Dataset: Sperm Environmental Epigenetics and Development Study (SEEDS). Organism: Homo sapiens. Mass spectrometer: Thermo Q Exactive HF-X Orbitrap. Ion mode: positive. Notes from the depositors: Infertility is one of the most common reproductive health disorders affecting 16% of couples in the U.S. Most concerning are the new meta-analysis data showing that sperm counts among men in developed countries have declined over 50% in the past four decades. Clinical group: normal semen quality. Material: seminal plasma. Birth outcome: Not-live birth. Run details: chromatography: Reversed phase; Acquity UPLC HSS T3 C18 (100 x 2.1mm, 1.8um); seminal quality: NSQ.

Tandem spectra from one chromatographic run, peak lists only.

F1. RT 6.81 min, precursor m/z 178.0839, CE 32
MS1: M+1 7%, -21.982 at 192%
84.9596 55
88.0215 70
127.9566 30
132.0813 30
132.9596 25
145.9669 85
146.0320 79
150.0644 21
163.9763 24
178.0879 100

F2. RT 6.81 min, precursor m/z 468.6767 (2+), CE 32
86.0964 16
88.0395 9
110.0715 33
159.0920 49
188.0707 21
201.1236 63
253.0921 10
468.6769 100
480.1704 11
708.2323 17

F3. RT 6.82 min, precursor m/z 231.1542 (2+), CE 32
55.0545 9
84.0809 17
143.1016 7
150.1100 16
164.1069 26
199.1462 100
199.6479 25
208.1518 12
217.0336 8
222.1472 11

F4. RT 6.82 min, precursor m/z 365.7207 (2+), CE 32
84.0445 21
84.0809 23
86.0965 62
129.1023 100
148.0604 21
197.1287 51
242.1864 20
247.1290 17
375.2242 23
488.3083 19

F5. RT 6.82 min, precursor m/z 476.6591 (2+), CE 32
110.0714 20
130.0657 21
132.0806 13
159.0919 100
188.0710 15
374.6162 17
419.1462 14
467.6538 40
468.1530 20
476.6590 64

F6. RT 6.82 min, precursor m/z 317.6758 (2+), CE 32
110.0715 65
130.0655 100
156.0762 40
188.0714 43
221.1012 28
249.0978 44
267.1100 44
291.1534 23
297.1831 30
315.1953 31

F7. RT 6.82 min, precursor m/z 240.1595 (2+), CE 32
81.0700 57
84.0813 52
84.9601 35
181.9170 31
199.1465 96
200.1554 53
208.1517 28
222.1506 100
226.0462 44
231.1560 42

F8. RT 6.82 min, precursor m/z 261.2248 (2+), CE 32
85.0283 43
86.0966 44
112.1120 52
120.0811 69
174.9740 45
202.1623 43
202.6670 100
211.1807 47
252.7122 78
261.2263 75

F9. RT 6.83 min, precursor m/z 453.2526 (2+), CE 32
84.0444 22
84.0809 49
86.0960 20
88.0392 21
110.0714 89
129.1026 47
136.0764 24
444.2479 73
444.7515 22
453.2498 100

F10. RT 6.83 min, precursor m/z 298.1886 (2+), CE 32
81.0699 21
87.0553 25
99.0799 19
218.6517 17
227.6570 48
241.6537 17
282.0507 22
300.0627 100
301.0579 17
481.3281 19

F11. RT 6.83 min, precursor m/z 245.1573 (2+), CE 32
143.0856 6
145.1024 6
147.0805 10
183.1165 8
185.1322 26
187.1120 11
209.1329 8
227.1435 14
236.1525 8
245.1550 100

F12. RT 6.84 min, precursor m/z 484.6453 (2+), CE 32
70.0653 79
72.0809 54
84.0447 48
84.0808 40
86.0965 100
110.0713 69
117.0574 46
129.1020 42
187.1438 44
271.1282 45

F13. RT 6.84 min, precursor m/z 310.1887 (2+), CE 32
110.0715 23
255.1776 26
255.6764 11
264.1833 26
278.1808 36
278.6797 14
287.1860 91
287.6871 33
301.1833 11
310.1891 100

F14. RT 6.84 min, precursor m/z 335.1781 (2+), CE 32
110.0715 44
136.0759 100
156.0769 83
261.0608 61
297.1851 22
301.1302 16
315.1972 30
317.1659 30
319.1402 42
470.2645 25

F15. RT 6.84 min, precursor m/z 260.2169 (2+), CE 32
58.0656 9
60.0811 8
84.0806 10
85.0285 100
112.1123 13
201.1121 30
201.6592 33
202.1599 8
210.1739 10
251.7046 16

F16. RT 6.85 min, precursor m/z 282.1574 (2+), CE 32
110.0721 54
156.0759 67
186.1358 33
195.0875 39
213.0961 63
246.1569 100
264.1680 100
272.6184 43
300.0608 86
315.1947 29

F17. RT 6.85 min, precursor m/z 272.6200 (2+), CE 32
81.0699 13
85.0285 100
110.0716 28
156.0771 29
202.9107 31
213.1074 34
230.9051 14
258.9006 58
272.6201 70
281.6266 12

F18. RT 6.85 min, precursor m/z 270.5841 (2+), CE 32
70.0652 23
86.0965 58
132.0797 21
159.0921 100
187.0739 43
197.0782 33
239.5840 38
248.5917 87
256.9057 59
268.1400 42

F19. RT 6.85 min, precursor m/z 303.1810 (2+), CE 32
110.0714 26
248.1701 48
248.6702 18
257.1752 21
270.6594 28
271.1722 49
271.6713 20
280.1780 79
280.6792 34
303.1823 100

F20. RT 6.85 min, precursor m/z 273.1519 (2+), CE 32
85.0285 28
110.0721 44
156.0775 46
202.8748 17
202.9132 55
213.0987 26
218.8689 24
230.9076 19
258.9004 100
297.1870 17

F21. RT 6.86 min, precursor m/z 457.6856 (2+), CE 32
86.0964 23
88.0391 7
110.0712 31
141.1026 7
156.1022 12
201.1234 100
202.1264 6
229.1169 10
253.0936 13
686.2499 19

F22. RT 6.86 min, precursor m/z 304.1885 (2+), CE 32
110.0714 30
239.6676 12
248.6715 52
249.1737 24
257.6772 24
271.6739 57
272.1729 23
280.6797 100
281.1830 36
294.6782 21

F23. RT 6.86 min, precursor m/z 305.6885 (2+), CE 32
81.0700 28
84.0446 35
84.0811 79
99.0804 28
130.0499 62
170.0595 22
218.8657 26
296.6830 100
297.1826 42
417.3040 25

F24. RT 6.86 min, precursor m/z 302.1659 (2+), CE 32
86.0964 24
130.0654 52
146.0599 14
159.0919 64
188.0706 69
268.1404 51
269.1260 19
270.1580 100
270.6597 33
381.2233 15

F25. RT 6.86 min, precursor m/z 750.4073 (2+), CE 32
129.1025 88
147.0763 73
185.1646 90
213.1592 52
226.1190 48
257.1217 48
403.2293 44
517.2735 56
588.3097 100
687.3781 49

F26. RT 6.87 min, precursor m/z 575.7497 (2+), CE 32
86.0963 10
110.0714 100
136.0751 7
164.1180 11
209.1401 28
237.1350 17
253.0923 7
473.7037 16
575.7504 49
914.3755 7

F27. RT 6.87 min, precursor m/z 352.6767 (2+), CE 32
60.0446 29
84.0443 24
86.0964 100
106.0500 89
129.0658 18
240.0979 32
291.0696 19
309.0754 20
335.0996 31
355.1234 35

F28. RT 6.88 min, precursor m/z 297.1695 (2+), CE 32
81.0698 10
99.0806 8
217.6445 5
226.6512 6
243.1388 8
261.1491 13
265.0190 8
281.0507 22
283.0302 22
299.0615 100

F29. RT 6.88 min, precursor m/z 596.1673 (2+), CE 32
84.0444 3
84.0807 2
86.0960 3
110.0713 5
136.0756 3
552.3113 15
578.3353 2
596.1652 100
1169.3541 18
1170.3308 12

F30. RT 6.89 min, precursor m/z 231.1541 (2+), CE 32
55.0547 7
84.0809 18
143.1020 10
150.1100 16
164.1068 26
164.6085 6
199.1464 100
199.6475 22
208.1515 15
343.2372 8

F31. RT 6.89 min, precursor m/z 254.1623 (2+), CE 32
81.0700 100
99.0804 58
114.1028 91
214.1566 44
223.1634 37
236.1520 98
236.6531 23
245.1574 56
288.1955 38
347.2435 26

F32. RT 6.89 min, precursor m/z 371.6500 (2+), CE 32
84.0444 33
86.0966 26
319.1322 13
319.6227 12
353.1138 19
353.6435 14
354.1310 27
362.6454 100
363.1436 41
371.6502 16

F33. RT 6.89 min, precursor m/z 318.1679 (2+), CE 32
84.0443 19
110.0712 66
156.0770 100
176.0825 12
221.1035 18
249.1003 35
267.1086 38
297.1851 36
315.1955 38
333.2038 11

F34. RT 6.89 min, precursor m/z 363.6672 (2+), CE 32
84.0440 40
84.0805 53
86.0964 100
106.0497 50
128.0314 29
129.0662 25
234.1487 34
318.2064 26
319.2346 25
355.1244 33

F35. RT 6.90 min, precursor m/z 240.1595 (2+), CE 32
81.0698 26
84.0813 30
99.0801 20
164.1073 19
181.9167 23
199.1464 100
199.6485 31
208.1528 34
222.1488 36
226.0464 20

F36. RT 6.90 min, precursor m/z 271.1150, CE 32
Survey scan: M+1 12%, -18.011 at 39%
84.9603 17
114.1033 13
123.0416 31
159.0926 16
197.0796 63
200.9175 34
228.9117 20
237.1608 24
256.9066 33
271.1137 100

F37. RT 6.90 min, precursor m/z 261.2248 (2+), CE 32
58.0656 35
81.0699 31
84.0808 41
85.0290 37
112.1122 54
174.9727 40
202.6674 100
203.1080 45
243.1387 66
252.7141 70

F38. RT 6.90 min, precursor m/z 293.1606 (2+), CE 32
65.4873 26
130.0661 44
159.0932 49
188.0705 48
248.9007 51
266.9131 29
268.1410 56
270.1593 100
270.6632 31
364.0912 26

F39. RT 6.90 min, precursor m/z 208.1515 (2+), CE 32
84.0809 95
90.9479 76
102.9478 70
104.9639 58
150.1107 81
157.9662 82
164.1077 96
175.9788 66
176.9845 69
199.1451 100

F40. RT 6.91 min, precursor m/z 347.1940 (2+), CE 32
84.0449 14
84.0812 15
110.0707 13
114.1026 100
130.0506 12
134.9372 11
288.1957 56

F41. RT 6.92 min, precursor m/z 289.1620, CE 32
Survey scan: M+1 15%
81.0698 1
84.0806 1
88.0395 1
99.0804 1
134.0446 1
242.9305 1
289.1626 100

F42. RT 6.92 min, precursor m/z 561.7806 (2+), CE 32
110.0715 47
113.0711 24
136.0755 23
156.0769 36
212.1396 62
240.1345 33
561.7812 100
669.3309 23
784.3575 20
883.4322 32

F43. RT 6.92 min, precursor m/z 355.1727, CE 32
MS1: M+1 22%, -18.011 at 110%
74.0598 5
81.0699 2
84.0446 3
110.0712 3
120.0801 3
136.0755 2
203.1034 2
302.7771 3
337.1292 2
355.1726 100

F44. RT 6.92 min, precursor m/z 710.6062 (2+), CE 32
110.0714 56
129.1020 22
130.0502 17
136.0757 100
147.0764 36
320.1259 18
706.5998 18
710.6010 92
801.7344 17
802.0682 20

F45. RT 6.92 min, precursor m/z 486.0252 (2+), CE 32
72.0808 50
84.0446 30
86.0965 50
110.0715 80
129.1024 24
156.0771 27
201.1237 53
212.1395 79
240.1347 100
339.2039 20

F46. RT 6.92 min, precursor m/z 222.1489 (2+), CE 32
84.0804 3
150.1096 2
164.1070 3
199.1452 7
199.6461 3
207.0326 6
209.0119 3
222.1512 3
225.0430 100
227.0222 11

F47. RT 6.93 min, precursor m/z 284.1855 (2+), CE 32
60.0810 7
81.0698 4
85.0285 90
95.0858 11
110.0709 3
123.0802 12
141.0908 3
144.1022 4
225.1119 24
284.1851 100

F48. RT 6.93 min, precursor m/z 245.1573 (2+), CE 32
70.0653 24
84.0446 16
120.0810 29
129.0661 39
130.0502 100
147.0766 44
183.9126 28
185.1315 17
227.1429 14
236.1520 15

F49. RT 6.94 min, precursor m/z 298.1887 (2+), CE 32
72.0810 35
81.0700 22
87.0554 17
99.0809 21
227.6560 22
282.0516 25
284.0299 22
300.0624 100
301.0590 19
498.1877 16

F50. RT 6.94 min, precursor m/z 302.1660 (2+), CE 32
52.1220 23
60.0811 26
72.0805 57
81.0701 68
96.1260 25
99.0807 100
131.5829 26
213.1163 26
279.1750 32
279.6654 30

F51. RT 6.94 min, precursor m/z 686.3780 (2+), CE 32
101.0711 69
129.1023 85
147.0767 50
185.1648 100
213.1596 55
226.1187 44
275.1714 44
460.2516 71
571.3010 35
1031.5378 38

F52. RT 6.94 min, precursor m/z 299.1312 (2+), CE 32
55.0545 9
72.0809 76
226.5948 27
281.0510 13
283.0429 7
299.1319 100
301.0598 24
351.1374 9
369.1435 12
498.1869 28

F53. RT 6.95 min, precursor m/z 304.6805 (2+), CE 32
84.0444 100
85.0285 31
130.0501 43
255.1535 22
264.1596 35
287.1625 46
295.6713 24
434.2925 20
461.2993 17
479.3112 62

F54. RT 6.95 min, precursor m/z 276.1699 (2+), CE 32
55.0545 24
84.0808 69
95.0853 81
221.1572 23
235.1565 94
244.1621 100
244.6650 37
253.1685 29
258.1575 25
276.1728 27

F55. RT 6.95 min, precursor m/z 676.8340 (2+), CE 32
110.0713 35
157.0973 19
204.1340 19
235.1183 18
438.2447 36
564.7758 73
565.2789 33
676.8351 100
798.3746 47
798.7099 27

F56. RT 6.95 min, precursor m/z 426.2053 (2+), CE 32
68.2307 16
71.5808 18
79.0538 18
84.0445 48
110.0716 100
289.1375 22
297.1826 53
310.1708 22
444.9233 22
483.1833 71

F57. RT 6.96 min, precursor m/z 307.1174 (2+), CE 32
72.0809 100
84.0446 21
102.0551 15
118.0869 19
234.5806 25
307.1133 43
339.1141 16
367.1080 30
385.1139 13
496.1457 20

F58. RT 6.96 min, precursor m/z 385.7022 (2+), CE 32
74.0601 100
84.0441 29
103.0396 26
110.0718 69
136.0767 48
156.0770 57
315.1965 26
367.6897 64
376.6970 29
385.6989 26

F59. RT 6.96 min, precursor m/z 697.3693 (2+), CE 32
110.0718 40
129.1026 31
136.0750 16
147.0764 16
185.1661 10
223.1074 19
251.1030 10
685.5930 18
685.8416 13
697.3748 100

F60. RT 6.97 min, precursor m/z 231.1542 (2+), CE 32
81.0702 14
84.0810 21
150.1104 13
164.1073 26
164.6095 12
199.1464 100
199.6488 23
208.1530 14
217.0337 16
222.1493 10

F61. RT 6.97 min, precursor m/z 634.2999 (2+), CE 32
110.0715 40
113.0711 13
212.1396 40
240.1343 23
603.3019 9
612.3055 100
612.8030 53
885.4103 13
984.4795 23
985.4792 9

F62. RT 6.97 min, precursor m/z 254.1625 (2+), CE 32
81.0699 100
99.0807 64
114.1028 94
196.1216 12
214.1580 14
223.1642 17
236.1525 71
245.1613 23
288.1969 43
347.2471 34

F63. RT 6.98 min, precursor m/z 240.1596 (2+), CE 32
81.0701 100
84.0809 64
99.0804 51
181.9164 31
199.1449 39
222.1492 44
226.0419 49
229.0026 23
234.1481 24
363.2254 45

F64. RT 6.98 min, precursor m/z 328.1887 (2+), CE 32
110.0716 18
273.1780 31
273.6784 13
282.1836 33
282.6853 11
296.1807 24
305.1860 75
305.6877 23
319.1826 11
328.1889 100

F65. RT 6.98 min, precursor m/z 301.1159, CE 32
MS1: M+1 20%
72.0806 2
84.0806 6
110.0716 4
141.0909 5
142.0942 3
212.1350 3
278.9402 2
283.0495 4
285.0289 3
301.1179 100

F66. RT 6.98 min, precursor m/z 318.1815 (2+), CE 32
84.0446 7
86.0965 81
110.0714 11
156.0766 10
188.0708 96
205.0973 100
249.0993 11
267.1109 12
291.6668 9
318.1795 46

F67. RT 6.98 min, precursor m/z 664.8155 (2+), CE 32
110.0715 100
129.1025 22
130.0491 33
141.1022 20
147.0768 38
186.1242 82
213.0984 40
214.1194 19
462.2968 44
889.9902 26

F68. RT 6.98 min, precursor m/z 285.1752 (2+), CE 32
81.0702 41
84.0813 51
95.0854 84
110.0705 32
188.0686 45
235.1577 100
244.1627 77
287.0051 34
301.1513 32
478.4168 28

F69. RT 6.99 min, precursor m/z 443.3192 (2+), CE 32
72.0810 12
110.0715 100
112.1123 18
213.0967 38
434.3126 14
513.2617 12
535.4219 22
563.7856 17
621.3007 29
621.8042 13

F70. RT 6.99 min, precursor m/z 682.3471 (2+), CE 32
129.1024 100
136.0758 78
226.0816 52
227.0662 60
244.0924 77
373.1349 71
469.1960 63
666.3209 89
673.3416 61
765.3889 54

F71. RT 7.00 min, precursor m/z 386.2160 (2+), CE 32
72.0809 100
84.0808 28
86.0965 25
90.0550 54
102.0551 12
129.1024 81
140.0710 10
240.1336 21
565.2950 16
583.3089 32

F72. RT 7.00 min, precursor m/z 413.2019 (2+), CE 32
72.0810 72
74.0601 100
84.0446 72
86.0968 52
128.1071 43
133.0606 48
203.1024 98
231.0982 43
301.1406 52
595.3055 73

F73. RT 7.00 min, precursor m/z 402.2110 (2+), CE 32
72.0808 44
84.0443 7
86.0966 8
87.0549 19
133.0609 100
203.1032 24
231.0985 30
232.1287 8
360.1395 22
473.2301 12

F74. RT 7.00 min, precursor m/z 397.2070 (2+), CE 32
84.0810 32
86.0962 6
102.0552 10
129.1024 100
130.1054 6
240.1341 20
565.2942 12
583.3094 21
682.3662 10
771.4189 15

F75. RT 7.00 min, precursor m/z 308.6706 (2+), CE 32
86.0965 100
129.1026 13
130.0871 13
147.1135 21
215.1392 27
243.1351 13
260.1961 13
267.1094 10
373.2779 11
502.3256 16

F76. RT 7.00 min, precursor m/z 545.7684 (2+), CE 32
120.0812 100
249.1236 11
267.1339 27
390.1941 10
398.7068 43
399.2081 12
500.2234 12
614.2651 35
796.4068 11
824.4030 29

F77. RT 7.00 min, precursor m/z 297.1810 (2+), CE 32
73.0469 2
225.0432 2
258.6564 2
265.0204 6
266.9933 2
281.0509 21
283.0306 17
285.0444 2
299.0619 100
300.0614 9

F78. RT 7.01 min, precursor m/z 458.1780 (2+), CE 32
86.0965 26
88.0395 8
110.0715 36
141.1024 10
156.1015 12
201.1236 100
253.0926 14
368.1188 9
483.1483 9
687.2391 21

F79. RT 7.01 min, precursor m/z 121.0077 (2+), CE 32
58.9429 17
78.9971 20
84.9599 71
88.9528 61
91.9403 19
93.0701 29
97.0078 38
104.9484 100
106.9638 73
111.0234 79

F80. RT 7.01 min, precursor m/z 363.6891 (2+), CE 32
84.0808 75
110.0716 76
136.0759 100
167.0931 47
195.0877 86
234.1493 64
315.1956 54
319.2389 57
345.6792 59
376.1613 42

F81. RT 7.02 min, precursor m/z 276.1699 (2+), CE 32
55.0546 23
58.0654 25
84.0808 61
95.0855 70
112.1117 27
226.6456 23
235.1564 71
244.1625 100
258.1675 43
267.7038 30

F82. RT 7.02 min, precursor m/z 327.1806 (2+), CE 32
110.0716 20
272.1701 24
272.6714 11
281.1759 20
295.1729 31
295.6707 13
304.1782 76
304.6799 23
318.1747 13
327.1810 100

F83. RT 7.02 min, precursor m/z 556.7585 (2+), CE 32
120.0813 7
366.1031 4
483.2286 3
506.2351 9
506.7356 4
525.7583 5
548.2471 6
548.7472 3
556.7592 100
619.2228 4

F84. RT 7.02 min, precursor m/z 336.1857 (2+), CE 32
110.0713 39
119.0490 10
136.0759 100
156.0767 52
262.0653 12
304.1773 12
309.1690 13
318.1693 20
319.1404 18
444.2856 19

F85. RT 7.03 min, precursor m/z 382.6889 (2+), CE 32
70.0652 67
74.0600 43
84.0443 31
87.0555 61
110.0713 47
120.0808 100
156.0770 73
183.1490 31
297.1858 29
396.1512 83

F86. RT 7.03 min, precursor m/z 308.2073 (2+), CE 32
84.0811 13
86.0965 100
110.0717 13
129.1027 10
130.0873 18
147.1141 25
208.8834 12
215.1405 29
260.1952 11
502.3196 26

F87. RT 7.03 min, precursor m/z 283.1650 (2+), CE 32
60.0813 35
110.0722 62
156.0770 57
182.0183 54
213.0977 89
224.0303 81
265.1563 63
273.6224 74
285.0068 100
301.0611 85

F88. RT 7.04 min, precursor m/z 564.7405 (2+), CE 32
110.0715 21
411.1673 15
533.7266 15
534.2225 12
542.7299 21
546.3019 31
555.7375 17
556.2327 17
564.7418 100
568.2088 12

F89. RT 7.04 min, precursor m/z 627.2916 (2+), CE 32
110.0715 90
113.0715 15
129.1019 24
212.1390 45
240.1347 31
605.2980 100
605.7982 49
756.3640 20
871.3957 12
970.4574 16

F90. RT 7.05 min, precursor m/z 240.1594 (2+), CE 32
81.0699 100
84.0809 40
86.0964 9
99.0805 64
173.1117 9
222.1488 20
226.0463 14
234.1494 26
319.2384 20
363.2304 41

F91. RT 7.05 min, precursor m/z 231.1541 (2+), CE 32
81.0699 70
84.0809 53
99.0812 21
199.1452 70
200.1550 34
214.1697 40
217.0309 26
222.1510 24
223.1746 100
363.2265 20

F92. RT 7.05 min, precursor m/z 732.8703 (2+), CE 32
119.0817 100
129.1024 78
136.0757 59
195.0769 41
230.1139 91
245.0769 56
345.1411 46
358.1613 46
666.3201 88
765.3881 56

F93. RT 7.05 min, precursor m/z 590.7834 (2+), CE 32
110.0715 39
113.0710 22
156.0770 40
212.1396 68
240.1342 39
568.7889 100
569.2892 51
798.3735 23
897.4437 43
898.4489 14

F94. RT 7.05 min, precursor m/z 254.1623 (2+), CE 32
72.0810 10
81.0699 100
99.0804 69
114.1028 88
187.1169 11
214.1597 11
236.1525 33
245.1580 13
288.1959 40
347.2445 31

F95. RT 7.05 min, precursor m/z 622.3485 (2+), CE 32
86.0965 80
101.0710 50
129.1023 43
185.1649 100
213.1596 50
261.1560 25
332.1927 43
507.2676 35
516.2719 22
903.4785 35

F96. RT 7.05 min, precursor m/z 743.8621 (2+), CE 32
119.0817 17
195.0767 6
230.1136 9
345.1405 5
688.3064 6
735.3514 7
743.8680 100
787.3707 6
900.4604 7
1257.6129 7

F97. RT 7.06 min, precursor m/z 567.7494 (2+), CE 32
84.0445 45
84.0811 30
86.0965 71
110.0713 62
129.1021 35
185.1651 43
268.1014 35
536.7234 44
558.7491 100
559.2466 61

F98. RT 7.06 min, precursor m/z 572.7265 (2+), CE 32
84.0445 33
84.0808 25
86.0964 30
106.0500 82
110.0717 100
129.1021 25
499.1990 45
499.6999 21
550.7156 27
563.7209 18

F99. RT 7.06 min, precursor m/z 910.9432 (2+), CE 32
129.1019 63
187.1445 29
326.1719 43
683.3092 33
691.8228 100
692.3192 53
759.3854 29
902.4169 57
907.5978 30
1382.6350 63

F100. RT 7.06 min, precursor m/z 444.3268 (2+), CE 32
81.0701 54
84.0806 38
99.0803 38
112.1122 74
129.1383 34
299.2007 31
426.3145 34
435.3217 100
435.8220 34
535.4236 39
